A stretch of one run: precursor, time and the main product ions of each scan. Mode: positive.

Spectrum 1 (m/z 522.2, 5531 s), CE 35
184.0 / 84
349.3 / 3
352.4 / 2
393.4 / 2
407.1 / 3
421.5 / 4
462.1 / 3
485.6 / 3
504.4 / 100
505.3 / 18

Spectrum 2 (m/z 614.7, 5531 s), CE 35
201.0 / 21
213.1 / 32
260.2 / 14
297.2 / 35
307.4 / 18
369.0 / 20
385.3 / 19
443.6 / 27
447.3 / 14
465.8 / 19
467.1 / 21
475.3 / 14
486.9 / 36
507.7 / 15
521.2 / 19
523.1 / 28
527.2 / 30
533.3 / 14
538.9 / 34
540.7 / 33
543.0 / 24
545.0 / 14
547.5 / 19
555.1 / 24
556.6 / 20
562.5 / 15
565.2 / 15
567.8 / 21
570.3 / 21
572.2 / 21
573.0 / 35
578.2 / 30
579.1 / 23
583.2 / 23
596.3 / 100
597.4 / 74

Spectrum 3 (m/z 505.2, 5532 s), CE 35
185.1 / 17
191.1 / 7
223.1 / 15
229.1 / 11
244.9 / 15
263.1 / 6
265.4 / 8
268.3 / 5
271.1 / 11
285.2 / 7
313.3 / 9
335.3 / 10
340.4 / 8
345.0 / 13
363.1 / 9
366.7 / 7
369.3 / 13
373.3 / 8
381.2 / 10
383.2 / 75
399.1 / 24
406.5 / 8
417.0 / 7
431.2 / 23
435.4 / 6
443.1 / 10
445.4 / 19
447.6 / 21
460.3 / 7
461.1 / 7
469.2 / 10
471.3 / 12
476.5 / 6
487.1 / 100
488.0 / 26
504.9 / 10

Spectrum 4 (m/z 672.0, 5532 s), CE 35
223.2 / 8
265.2 / 11
283.0 / 6
341.2 / 9
349.4 / 5
351.3 / 7
365.1 / 10
406.0 / 6
407.4 / 6
409.6 / 6
441.3 / 6
460.6 / 6
465.4 / 8
468.6 / 5
475.4 / 5
479.6 / 8
481.4 / 7
509.0 / 11
525.4 / 6
551.2 / 16
565.5 / 6
567.3 / 12
571.2 / 14
583.6 / 18
597.4 / 13
610.1 / 6
611.4 / 11
625.3 / 13
627.9 / 9
634.1 / 10
635.5 / 8
636.4 / 6
637.3 / 11
653.5 / 100
654.6 / 31
655.4 / 16

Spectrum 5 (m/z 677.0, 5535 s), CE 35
196.8 / 14
265.3 / 24
310.2 / 23
317.2 / 14
327.3 / 16
341.2 / 15
348.2 / 21
353.3 / 22
379.3 / 27
391.3 / 17
404.2 / 48
408.2 / 21
418.4 / 14
423.2 / 26
444.9 / 30
449.4 / 15
460.2 / 15
463.5 / 15
471.3 / 35
481.4 / 18
534.3 / 17
535.5 / 21
543.1 / 43
547.3 / 20
557.2 / 18
577.3 / 18
603.8 / 32
616.3 / 25
622.0 / 15
623.2 / 37
630.9 / 29
640.5 / 16
641.3 / 16
658.2 / 50
659.1 / 100
659.9 / 39

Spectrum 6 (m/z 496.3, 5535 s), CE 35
184.1 / 35
478.4 / 100
479.3 / 4

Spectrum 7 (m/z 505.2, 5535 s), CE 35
142.0 / 7
185.1 / 7
187.0 / 12
197.1 / 6
211.3 / 12
223.2 / 23
241.9 / 7
245.1 / 36
247.1 / 7
249.1 / 6
255.1 / 9
262.9 / 25
271.2 / 10
283.3 / 11
297.2 / 10
299.2 / 6
301.2 / 7
313.0 / 7
337.5 / 9
345.3 / 13
347.3 / 11
357.3 / 21
359.3 / 6
369.2 / 10
381.5 / 10
383.1 / 48
398.8 / 6
403.4 / 7
417.5 / 20
443.5 / 25
445.5 / 23
447.3 / 13
459.3 / 10
486.7 / 22
487.4 / 100
488.3 / 15

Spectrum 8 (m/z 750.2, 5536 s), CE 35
240.1 / 22
367.2 / 16
387.1 / 13
401.0 / 15
405.1 / 20
413.5 / 17
430.9 / 19
440.4 / 42
469.4 / 37
471.2 / 19
491.4 / 14
495.3 / 14
501.5 / 27
519.0 / 25
549.4 / 21
570.2 / 21
591.5 / 24
615.9 / 14
619.3 / 15
620.6 / 16
630.6 / 14
637.4 / 19
645.6 / 23
659.6 / 14
662.6 / 15
663.3 / 31
667.5 / 18
689.6 / 20
690.6 / 36
703.8 / 27
705.7 / 24
709.8 / 14
713.5 / 26
722.8 / 14
731.5 / 100
732.4 / 56

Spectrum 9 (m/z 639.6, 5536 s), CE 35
205.0 / 11
233.2 / 6
251.5 / 8
267.0 / 7
277.4 / 9
283.2 / 9
307.3 / 8
311.3 / 14
317.1 / 6
325.2 / 5
333.3 / 6
369.3 / 15
371.3 / 13
379.3 / 6
387.2 / 22
389.3 / 97
393.1 / 5
406.8 / 46
417.3 / 6
423.3 / 7
451.2 / 9
459.2 / 5
493.7 / 5
507.3 / 5
509.2 / 15
522.8 / 5
535.4 / 6
536.8 / 9
551.1 / 6
563.1 / 8
593.5 / 7
606.2 / 7
607.5 / 6
611.4 / 20
621.4 / 100
622.3 / 6

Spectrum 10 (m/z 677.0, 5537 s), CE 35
203.0 / 15
254.9 / 19
269.3 / 15
334.1 / 17
337.1 / 22
343.0 / 19
350.9 / 20
357.5 / 22
389.2 / 31
405.4 / 29
432.5 / 19
440.2 / 21
451.2 / 18
455.2 / 20
461.3 / 21
466.4 / 22
490.8 / 22
501.2 / 28
506.1 / 22
521.4 / 18
529.3 / 16
547.4 / 27
550.7 / 15
573.3 / 32
584.8 / 21
601.4 / 41
612.2 / 21
614.9 / 16
630.4 / 26
633.7 / 16
640.5 / 19
641.2 / 32
658.5 / 72
659.4 / 100
660.3 / 22
676.9 / 20

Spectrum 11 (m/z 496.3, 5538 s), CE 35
184.0 / 39
478.4 / 100

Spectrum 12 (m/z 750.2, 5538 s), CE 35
224.8 / 15
293.2 / 21
319.1 / 34
327.2 / 26
329.1 / 25
411.7 / 43
429.5 / 19
449.3 / 37
453.4 / 16
471.2 / 16
475.4 / 18
478.7 / 19
480.3 / 16
493.2 / 16
503.1 / 20
527.1 / 28
545.6 / 15
557.3 / 19
605.9 / 29
617.9 / 15
619.5 / 23
629.5 / 15
661.4 / 15
668.3 / 19
690.5 / 50
691.7 / 16
696.5 / 17
700.7 / 16
703.3 / 31
714.5 / 22
715.2 / 29
716.5 / 23
717.2 / 15
722.6 / 17
731.3 / 100
732.2 / 65

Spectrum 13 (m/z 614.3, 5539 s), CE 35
257.2 / 10
291.4 / 13
309.3 / 12
315.2 / 10
324.3 / 10
349.6 / 15
357.4 / 9
371.2 / 10
415.2 / 9
417.1 / 8
418.6 / 11
419.8 / 28
420.6 / 13
424.2 / 8
441.3 / 9
442.0 / 11
450.3 / 8
477.4 / 27
487.0 / 13
495.7 / 11
497.1 / 15
511.9 / 13
525.5 / 14
537.1 / 22
538.8 / 7
554.2 / 26
565.2 / 9
568.2 / 48
572.2 / 12
573.2 / 13
578.8 / 8
590.6 / 9
595.4 / 43
596.4 / 100
597.3 / 18
614.7 / 16

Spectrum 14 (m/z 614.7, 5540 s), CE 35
209.7 / 15
234.1 / 13
252.1 / 11
279.2 / 19
295.4 / 10
307.5 / 16
319.3 / 13
321.2 / 10
339.3 / 12
356.0 / 12
367.2 / 13
399.2 / 17
400.1 / 15
402.5 / 10
415.3 / 13
427.1 / 14
433.2 / 12
449.4 / 16
450.5 / 12
455.3 / 14
457.3 / 15
459.0 / 10
510.3 / 15
519.2 / 11
529.4 / 15
547.3 / 32
557.4 / 35
561.2 / 32
565.4 / 19
568.4 / 18
572.7 / 23
578.9 / 61
579.6 / 10
583.2 / 13
596.1 / 62
597.2 / 100

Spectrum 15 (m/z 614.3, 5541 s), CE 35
214.0 / 16
233.2 / 20
279.2 / 16
298.3 / 20
305.3 / 18
307.4 / 17
309.1 / 18
352.2 / 27
381.2 / 27
387.4 / 30
392.9 / 22
394.1 / 21
415.4 / 18
419.3 / 60
420.6 / 41
461.5 / 24
466.3 / 21
475.5 / 31
484.1 / 19
509.7 / 16
515.8 / 21
520.4 / 18
533.3 / 18
547.4 / 29
554.5 / 19
560.9 / 34
564.3 / 20
567.6 / 21
568.7 / 42
572.5 / 76
578.4 / 17
579.3 / 35
582.3 / 18
595.6 / 100
596.4 / 87
597.4 / 81

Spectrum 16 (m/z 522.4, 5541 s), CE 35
184.0 / 80
329.2 / 2
337.4 / 2
462.3 / 2
504.5 / 100
505.6 / 4

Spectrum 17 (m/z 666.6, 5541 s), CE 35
214.9 / 11
251.0 / 13
265.2 / 12
299.4 / 12
329.4 / 13
335.6 / 17
337.2 / 18
361.4 / 21
407.3 / 22
417.4 / 28
431.2 / 14
433.4 / 18
437.1 / 17
439.4 / 29
441.6 / 12
469.4 / 12
479.4 / 23
485.1 / 12
530.2 / 14
537.1 / 18
547.4 / 12
579.2 / 30
599.1 / 30
600.7 / 16
601.6 / 11
606.3 / 30
607.3 / 23
608.0 / 14
613.0 / 12
619.6 / 19
621.6 / 11
626.2 / 16
631.4 / 32
635.1 / 17
637.5 / 16
649.6 / 100

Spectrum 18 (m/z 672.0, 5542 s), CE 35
237.2 / 10
307.3 / 7
324.4 / 13
327.3 / 13
337.6 / 8
351.4 / 9
367.4 / 10
373.1 / 7
380.7 / 7
381.4 / 9
393.6 / 7
405.3 / 12
407.0 / 8
410.6 / 13
419.3 / 13
447.0 / 7
477.0 / 8
479.2 / 8
483.3 / 10
495.5 / 8
523.4 / 8
551.4 / 11
555.2 / 7
562.7 / 7
597.5 / 12
614.6 / 12
616.7 / 15
622.2 / 7
635.2 / 10
635.9 / 10
638.1 / 11
648.9 / 12
653.4 / 100
654.3 / 43
655.1 / 17
671.8 / 7

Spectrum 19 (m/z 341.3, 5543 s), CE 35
107.0 / 2
121.1 / 5
135.1 / 6
143.0 / 3
149.1 / 2
159.0 / 3
168.9 / 3
172.9 / 10
197.0 / 3
211.0 / 2
223.2 / 2
247.3 / 5
283.2 / 3
295.3 / 4
299.3 / 2
305.2 / 6
313.2 / 3
323.2 / 100

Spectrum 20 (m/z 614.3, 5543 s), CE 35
177.1 / 15
205.0 / 12
233.8 / 14
240.1 / 21
281.2 / 21
284.4 / 12
285.3 / 14
305.3 / 28
323.1 / 15
335.5 / 18
360.3 / 13
381.4 / 13
419.4 / 35
420.5 / 13
427.3 / 14
432.5 / 17
459.5 / 20
463.4 / 11
474.9 / 16
479.3 / 25
498.4 / 15
511.6 / 13
527.3 / 15
529.2 / 13
541.3 / 16
547.2 / 14
550.6 / 16
567.6 / 40
568.4 / 26
569.7 / 36
572.4 / 24
573.2 / 24
579.4 / 15
582.5 / 16
596.2 / 100
597.2 / 49

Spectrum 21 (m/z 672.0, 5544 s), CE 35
237.0 / 18
255.1 / 14
261.1 / 13
265.2 / 10
297.1 / 22
365.2 / 25
378.4 / 13
401.3 / 16
407.1 / 12
410.3 / 12
411.3 / 11
412.3 / 11
417.4 / 23
419.2 / 22
421.5 / 10
467.3 / 14
470.2 / 10
471.2 / 15
498.6 / 10
501.2 / 15
516.8 / 11
521.5 / 14
540.6 / 14
551.2 / 18
567.5 / 26
576.3 / 10
579.0 / 16
583.5 / 20
585.7 / 20
607.5 / 16
625.6 / 24
635.3 / 40
637.4 / 30
638.4 / 13
653.4 / 100
654.5 / 32

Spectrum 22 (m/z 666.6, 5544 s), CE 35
257.0 / 7
291.2 / 8
311.3 / 6
325.2 / 5
373.4 / 6
389.1 / 8
405.3 / 6
417.3 / 10
431.3 / 16
439.1 / 9
446.4 / 7
451.2 / 11
453.5 / 7
455.4 / 7
459.1 / 8
469.6 / 6
475.1 / 5
487.3 / 7
495.3 / 6
520.7 / 7
527.3 / 5
533.4 / 6
563.6 / 5
564.9 / 6
579.4 / 10
593.5 / 11
601.4 / 6
607.4 / 30
611.4 / 5
622.2 / 6
631.2 / 7
636.8 / 12
649.2 / 100
650.0 / 26
650.7 / 6
659.7 / 8

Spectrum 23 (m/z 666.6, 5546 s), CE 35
197.0 / 9
207.3 / 9
254.5 / 12
310.2 / 12
333.4 / 10
351.5 / 9
359.1 / 19
385.5 / 13
400.2 / 9
420.3 / 21
440.7 / 33
451.0 / 10
459.5 / 12
475.3 / 11
505.2 / 10
510.6 / 11
541.4 / 11
563.6 / 20
565.2 / 14
578.4 / 11
579.4 / 23
585.0 / 11
588.9 / 11
592.4 / 16
599.3 / 21
605.5 / 18
606.2 / 10
608.4 / 23
609.9 / 10
617.3 / 20
622.3 / 17
623.2 / 9
631.3 / 14
636.7 / 23
648.4 / 100
649.4 / 11

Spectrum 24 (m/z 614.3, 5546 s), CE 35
192.1 / 11
233.2 / 11
247.2 / 9
260.4 / 10
283.3 / 10
303.1 / 10
307.5 / 10
312.1 / 12
338.2 / 19
350.2 / 9
379.6 / 12
383.4 / 10
397.1 / 10
399.5 / 10
419.4 / 63
421.6 / 17
436.9 / 12
453.3 / 11
484.4 / 18
524.3 / 18
529.5 / 12
533.6 / 9
538.9 / 14
547.1 / 13
551.2 / 11
558.6 / 25
564.2 / 12
565.3 / 13
568.7 / 16
569.4 / 14
572.1 / 35
573.1 / 10
579.2 / 14
586.9 / 13
595.9 / 77
597.0 / 100

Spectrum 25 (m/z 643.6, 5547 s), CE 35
208.1 / 22
211.3 / 14
233.4 / 15
240.0 / 12
265.1 / 8
277.1 / 12
299.9 / 11
306.3 / 7
308.6 / 19
323.6 / 9
335.5 / 30
336.2 / 29
337.4 / 13
339.3 / 18
365.2 / 14
379.1 / 16
393.2 / 14
415.2 / 12
432.0 / 7
451.3 / 8
469.2 / 40
481.3 / 8
513.3 / 44
552.5 / 8
557.5 / 16
569.4 / 8
581.5 / 11
583.4 / 14
585.9 / 8
590.2 / 13
597.2 / 14
598.7 / 11
619.4 / 17
625.4 / 100
626.7 / 14
643.8 / 12

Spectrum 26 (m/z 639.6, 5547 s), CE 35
201.0 / 7
253.1 / 9
299.2 / 6
308.7 / 9
326.7 / 9
341.1 / 6
349.4 / 7
351.4 / 6
353.3 / 7
361.0 / 6
369.4 / 19
371.2 / 23
383.3 / 8
387.2 / 39
388.8 / 18
389.4 / 61
405.2 / 8
407.0 / 38
409.4 / 6
417.2 / 6
449.3 / 9
475.3 / 8
481.6 / 6
483.4 / 9
493.4 / 7
509.4 / 12
516.4 / 6
537.3 / 7
563.4 / 6
579.2 / 19
593.4 / 13
597.9 / 13
604.2 / 11
611.4 / 20
621.4 / 100
622.6 / 10

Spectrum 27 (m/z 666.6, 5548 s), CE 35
216.0 / 18
222.9 / 10
237.0 / 28
279.3 / 18
311.9 / 14
316.3 / 15
324.2 / 33
332.1 / 11
340.4 / 13
385.1 / 13
409.4 / 17
421.7 / 20
424.3 / 16
444.2 / 10
449.4 / 20
457.2 / 14
460.2 / 13
474.0 / 10
475.8 / 26
479.5 / 30
490.1 / 10
503.3 / 11
512.4 / 24
562.9 / 18
563.7 / 11
567.3 / 13
592.4 / 30
605.4 / 26
606.4 / 22
610.5 / 31
617.1 / 25
630.2 / 29
648.3 / 100
649.4 / 42
654.2 / 13
665.1 / 10

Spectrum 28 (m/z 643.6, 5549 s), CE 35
218.8 / 10
225.2 / 7
265.1 / 8
297.1 / 9
311.1 / 11
333.1 / 9
335.4 / 50
336.4 / 10
343.9 / 10
346.1 / 12
351.3 / 11
355.1 / 14
364.9 / 8
372.3 / 14
379.6 / 10
397.4 / 13
399.3 / 9
441.4 / 10
449.5 / 8
455.2 / 8
467.6 / 8
487.6 / 11
495.5 / 11
497.6 / 9
499.5 / 9
539.2 / 11
553.5 / 8
554.8 / 10
569.3 / 8
570.8 / 7
585.1 / 26
595.4 / 8
605.2 / 13
625.4 / 100
626.5 / 13
643.7 / 9

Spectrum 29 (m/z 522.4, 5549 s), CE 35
184.0 / 56
504.4 / 100

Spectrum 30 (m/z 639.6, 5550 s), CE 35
189.1 / 5
219.0 / 6
271.0 / 7
311.2 / 5
321.1 / 5
337.1 / 7
351.2 / 5
356.1 / 8
369.3 / 15
371.3 / 19
387.2 / 16
389.3 / 70
390.4 / 5
395.4 / 7
405.1 / 6
406.8 / 54
421.2 / 7
435.4 / 7
445.5 / 5
449.3 / 5
451.4 / 5
467.3 / 8
481.5 / 6
491.6 / 5
499.2 / 5
509.4 / 13
520.9 / 5
535.3 / 4
553.2 / 5
565.2 / 9
579.5 / 5
590.5 / 5
598.2 / 7
603.5 / 8
611.6 / 22
621.5 / 100

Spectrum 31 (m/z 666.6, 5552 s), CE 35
211.7 / 24
228.1 / 23
255.1 / 27
310.0 / 20
310.9 / 17
343.3 / 25
353.3 / 17
381.3 / 37
404.4 / 30
408.7 / 27
417.1 / 23
420.2 / 29
421.2 / 24
437.3 / 17
450.3 / 18
466.1 / 17
476.2 / 17
506.4 / 25
511.2 / 18
522.4 / 19
535.2 / 20
592.4 / 21
603.6 / 20
606.5 / 40
607.2 / 18
608.4 / 19
609.8 / 36
620.6 / 67
623.2 / 27
626.1 / 23
630.7 / 39
631.5 / 22
635.0 / 17
647.9 / 83
648.6 / 42
649.7 / 100

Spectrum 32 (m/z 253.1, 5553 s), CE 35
98.9 / 4
106.1 / 2
109.1 / 4
122.9 / 10
126.8 / 12
128.9 / 14
150.9 / 100
152.0 / 5
155.0 / 4
157.3 / 4
161.1 / 5
175.0 / 8
176.9 / 5
179.2 / 3
181.0 / 2
193.2 / 4
195.2 / 6
197.2 / 6
207.0 / 13
211.6 / 5
216.9 / 8
223.2 / 2
224.8 / 10
225.4 / 5
226.1 / 2
235.0 / 60
238.1 / 13
253.1 / 37

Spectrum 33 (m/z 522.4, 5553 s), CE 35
184.1 / 46
504.4 / 100

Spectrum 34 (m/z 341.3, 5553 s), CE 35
109.1 / 2
121.0 / 4
135.0 / 3
143.0 / 4
156.8 / 3
158.9 / 3
169.1 / 4
173.1 / 5
183.0 / 5
187.1 / 2
211.0 / 2
247.2 / 7
283.2 / 2
295.2 / 4
305.3 / 7
313.2 / 3
323.2 / 100

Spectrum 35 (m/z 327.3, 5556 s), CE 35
110.9 / 3
129.0 / 3
129.9 / 3
156.0 / 2
213.1 / 3
214.1 / 6
227.2 / 2
228.2 / 4
249.0 / 2
250.2 / 6
282.3 / 6
292.2 / 4
300.3 / 3
310.1 / 100

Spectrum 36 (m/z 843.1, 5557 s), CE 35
254.4 / 19
307.1 / 21
359.2 / 23
362.3 / 15
405.3 / 28
429.4 / 33
445.2 / 16
449.3 / 16
463.4 / 28
485.2 / 26
498.5 / 18
501.4 / 15
503.6 / 28
534.0 / 19
549.7 / 16
565.8 / 24
573.3 / 24
581.5 / 65
601.5 / 45
620.7 / 26
625.5 / 21
653.3 / 17
657.7 / 25
724.1 / 16
724.9 / 27
737.8 / 15
741.1 / 36
748.5 / 15
771.7 / 16
775.3 / 21
779.2 / 24
785.3 / 16
800.0 / 24
806.4 / 65
824.8 / 100
825.6 / 20

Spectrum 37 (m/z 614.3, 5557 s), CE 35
233.4 / 9
253.0 / 22
261.8 / 13
264.9 / 25
293.1 / 11
306.2 / 14
322.4 / 18
323.1 / 18
335.4 / 9
361.5 / 14
383.2 / 10
403.0 / 10
419.4 / 24
461.4 / 13
509.3 / 18
510.3 / 35
513.4 / 14
517.4 / 17
520.7 / 13
540.2 / 26
541.2 / 9
548.6 / 10
554.5 / 12
555.2 / 12
556.2 / 17
564.8 / 16
568.4 / 25
569.5 / 14
571.6 / 10
572.9 / 21
577.9 / 46
578.9 / 18
582.7 / 15
586.3 / 12
596.0 / 100
597.0 / 83

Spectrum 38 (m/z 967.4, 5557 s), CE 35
283.0 / 13
362.0 / 20
387.6 / 12
403.4 / 26
431.4 / 22
515.4 / 10
563.2 / 17
617.5 / 29
623.5 / 10
629.6 / 24
633.4 / 10
635.9 / 46
658.6 / 37
659.6 / 15
667.5 / 18
683.0 / 23
697.7 / 100
698.8 / 11
703.4 / 15
712.4 / 18
738.6 / 10
739.5 / 14
776.4 / 63
829.2 / 18
831.6 / 37
847.2 / 49
867.1 / 59
897.5 / 23
908.1 / 27
914.3 / 19
921.2 / 89
932.8 / 29
935.5 / 9
948.4 / 14
949.6 / 63
950.9 / 27

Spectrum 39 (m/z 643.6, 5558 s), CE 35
185.1 / 15
207.3 / 13
267.2 / 20
303.3 / 14
335.6 / 68
336.3 / 14
337.6 / 27
353.1 / 30
360.4 / 15
371.3 / 14
382.2 / 11
391.4 / 32
411.2 / 28
423.3 / 14
442.4 / 20
459.3 / 29
472.5 / 19
476.2 / 10
477.2 / 31
479.4 / 10
483.3 / 16
499.5 / 11
503.6 / 25
518.8 / 10
584.5 / 15
586.0 / 15
595.4 / 15
597.8 / 13
602.5 / 21
608.7 / 32
609.7 / 11
613.4 / 14
614.2 / 19
625.9 / 64
626.6 / 64
627.4 / 100

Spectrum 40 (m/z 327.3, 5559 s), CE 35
129.0 / 3
144.1 / 2
155.1 / 2
170.1 / 2
212.9 / 4
214.1 / 5
228.2 / 5
249.0 / 3
250.2 / 9
268.1 / 3
282.2 / 9
292.3 / 3
309.2 / 5
310.2 / 100

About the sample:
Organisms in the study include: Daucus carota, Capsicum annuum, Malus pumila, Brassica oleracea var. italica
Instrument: LTQ-FT (Thermo Fisher Scientific)
Sample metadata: isolate: KDRI2022_SE62_KP011; organism: Citrus sinensis; tissue: peeled fruit
Data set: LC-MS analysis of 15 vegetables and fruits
